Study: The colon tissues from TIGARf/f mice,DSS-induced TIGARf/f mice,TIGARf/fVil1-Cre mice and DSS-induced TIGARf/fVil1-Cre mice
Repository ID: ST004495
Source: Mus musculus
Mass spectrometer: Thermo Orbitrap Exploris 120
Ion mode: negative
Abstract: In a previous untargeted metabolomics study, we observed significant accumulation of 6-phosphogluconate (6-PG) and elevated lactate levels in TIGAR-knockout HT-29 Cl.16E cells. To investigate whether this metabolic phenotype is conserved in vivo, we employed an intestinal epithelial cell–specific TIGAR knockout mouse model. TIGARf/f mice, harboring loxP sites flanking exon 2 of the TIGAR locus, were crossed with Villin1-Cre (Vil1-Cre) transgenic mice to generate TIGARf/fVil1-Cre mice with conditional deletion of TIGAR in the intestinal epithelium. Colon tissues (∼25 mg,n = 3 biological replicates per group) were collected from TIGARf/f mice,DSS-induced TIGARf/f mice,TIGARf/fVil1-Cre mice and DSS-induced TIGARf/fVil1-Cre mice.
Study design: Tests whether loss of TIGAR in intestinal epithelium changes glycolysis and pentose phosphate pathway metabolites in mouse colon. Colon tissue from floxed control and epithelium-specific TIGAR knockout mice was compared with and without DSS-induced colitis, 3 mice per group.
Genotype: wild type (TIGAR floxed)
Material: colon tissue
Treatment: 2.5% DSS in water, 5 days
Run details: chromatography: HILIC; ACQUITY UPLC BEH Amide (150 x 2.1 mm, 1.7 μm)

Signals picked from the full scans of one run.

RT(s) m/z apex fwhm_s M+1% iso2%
40 349.0222 1.9e6 1 18 -
40 160.0103 1.8e6 2 17 -
40 174.0077 1.8e6 1 19 -
42 225.9829 1.5e6 1 9 -
42 185.9945 3.6e6 2 9 -
42 180.0315 8.1e6 1 10 -
43 208.0265 9.8e6 1 10 -
43 191.0016 1.5e6 2 15 -
45 353.2116 1.7e6 2 24 -
45 79.9573 1.2e6 2 - -
46 223.0373 3.0e6 1 11 -
46 146.9660 3.1e6 10 - -
47 88.9702 1.4e6 1 - -
48 208.0265 3.7e6 1 10 -
48 88.9703 1.1e6 1 - -
49 188.9863 8.1e6 2 7 4
50 199.0071 4.1e6 1 9 5
50 349.0018 3.3e6 2 17 4
50 421.2261 3.2e6 2 23 4
51 321.2105 2.4e6 1 18 4
52 293.1792 3.1e7 1 15 4
52 337.2055 4.6e6 1 17 -
52 135.9710 4.0e6 2 - -
52 366.0282 1.3e6 2 18 -
52 172.9913 7.9e7 2 7 4
52 93.0345 4.1e6 1 7 -
52 473.2822 1.1e8 1 31 6
52 309.1741 1.5e7 1 15 2
52 555.2855 3.4e6 2 30 7
52 350.1249 1.9e6 2 10 -
53 265.1479 1.4e8 2 13 4
53 465.3041 3.0e7 1 31 4
53 202.0788 3.7e6 2 - -
53 347.1503 3.2e6 2 16 -
53 547.3070 1.5e6 1 33 -
53 250.1449 4.5e6 2 17 -
53 463.2884 4.7e6 2 35 -
53 381.2311 2.8e6 2 23 -
53 153.0194 1.9e6 2 12 -
53 333.0075 1.7e6 2 15 -
53 655.4215 1.7e6 2 57 13
54 564.3442 4.5e6 1 36 9
54 773.5875 2.3e6 2 61 16
54 353.1997 8.4e6 1 19 4
54 491.3410 3.7e6 2 39 13
54 695.3118 2.1e6 2 40 10
54 423.3264 2.4e6 1 30 -
54 183.0047 1.6e6 2 - -
54 407.2952 1.3e6 1 32 -
55 585.3288 3.2e7 1 51 23
55 301.1662 3.0e6 2 17 -
55 645.2952 2.4e6 3 59 30
55 648.3246 2.2e6 2 49 23
55 515.3530 1.6e6 1 39 -
55 621.3052 1.6e6 1 54 57
55 223.0283 1.4e6 3 - -
55 667.3314 1.2e6 2 63 23
55 517.2661 1.0e7 1 43 18
55 479.2833 2.4e6 1 33 -
55 241.0878 1.3e6 1 - -
55 425.2576 2.0e6 1 - -
55 233.9713 1.3e6 2 - -
56 339.2323 3.3e8 2 25 3
56 321.0438 2.1e7 2 17 4
56 506.2427 6.8e6 2 37 12
56 421.2358 3.2e6 1 29 -
56 163.1136 2.8e6 1 - -
56 291.1965 1.9e6 2 - -
56 541.2238 1.7e6 2 37 19
56 325.2176 1.5e6 2 - -
56 118.9926 1.2e6 2 - -
56 443.2470 3.7e8 2 36 11
56 485.2822 2.2e7 2 35 6
56 479.2238 1.8e7 2 33 43
56 525.2504 1.6e7 2 39 15
56 333.2287 1.3e7 2 23 6
56 887.5017 1.1e7 1 81 51
56 503.2138 9.3e6 2 36 18
56 202.0788 6.8e6 2 11 -
56 427.2147 6.1e6 2 38 14
56 545.2612 1.7e6 2 43 24
56 203.0871 1.6e6 2 - -
56 607.2535 1.3e6 1 49 -
56 359.1524 8.1e6 2 25 9
56 403.2156 6.6e6 2 33 8
56 563.2352 4.5e6 2 40 18
56 355.2273 1.9e6 2 29 -
56 819.4389 1.5e6 1 54 30
56 375.1843 6.4e7 1 26 11
56 205.1598 3.9e7 1 15 1
56 233.1547 1.2e7 2 17 -
56 247.1703 1.1e7 1 16 -
56 397.2260 5.4e6 2 20 -
56 291.0909 2.0e6 2 22 -
56 411.1612 1.4e6 1 37 46
57 786.5077 3.5e6 2 51 27
57 281.1581 1.7e6 1 - -
57 435.1510 1.4e6 2 42 -
57 564.3440 1.2e6 1 - -
57 317.1973 2.1e6 1 19 -
